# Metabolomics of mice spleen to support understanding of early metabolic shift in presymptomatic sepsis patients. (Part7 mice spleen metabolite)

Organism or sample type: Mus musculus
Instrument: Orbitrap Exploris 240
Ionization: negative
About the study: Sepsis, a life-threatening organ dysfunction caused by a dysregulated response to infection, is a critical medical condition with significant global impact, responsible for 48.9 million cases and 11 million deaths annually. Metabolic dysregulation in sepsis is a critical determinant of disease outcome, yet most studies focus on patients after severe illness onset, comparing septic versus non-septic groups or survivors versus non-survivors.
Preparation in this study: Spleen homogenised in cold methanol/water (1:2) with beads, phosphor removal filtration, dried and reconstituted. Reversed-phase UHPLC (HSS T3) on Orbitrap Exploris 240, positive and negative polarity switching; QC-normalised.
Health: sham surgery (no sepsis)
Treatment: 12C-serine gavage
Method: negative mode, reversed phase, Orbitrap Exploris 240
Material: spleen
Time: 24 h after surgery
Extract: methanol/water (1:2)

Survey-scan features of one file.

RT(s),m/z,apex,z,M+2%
3,238.937,3.8e4,-,-
5,257.819,3.9e4,-,-
7,108.989,4.4e4,-,-
7,203.886,1.3e5,-,-
7,123.878,7.3e4,-,-
7,197.808,4.0e4,-,-
8,207.837,2.7e5,-,-
8,157.899,9.9e4,-,-
8,148.879,6.2e4,-,-
9,152.979,2.1e5,-,-
9,169.925,1.3e5,-,-
9,133.907,1.2e5,-,-
9,163.847,1.1e5,-,-
9,150.983,1.1e5,-,-
9,209.834,9.8e4,-,-
9,342.833,4.7e4,-,-
9,205.840,2.6e5,-,-
9,161.850,1.1e5,-,-
9,165.844,4.0e4,-,-
11,304.869,2.6e5,-,-
11,188.942,6.1e4,-,-
12,98.907,2.7e5,-,-
12,274.859,9.7e4,-,-
12,348.859,2.4e5,-,-
12,465.787,1.9e5,-,-
12,148.919,6.7e4,-,-
12,654.720,5.6e4,1,-
12,525.808,3.7e4,-,-
13,656.715,2.4e5,1,12
13,100.905,1.5e5,-,-
13,362.875,9.5e4,1,-
13,262.858,9.1e4,-,-
13,554.720,8.2e4,1,70
13,188.933,7.6e4,-,-
13,189.932,6.4e4,-,-
13,321.872,4.6e4,-,-
13,476.818,4.4e4,-,-
13,509.798,4.2e4,-,-
13,339.838,4.0e4,-,-
13,316.870,3.8e4,-,-
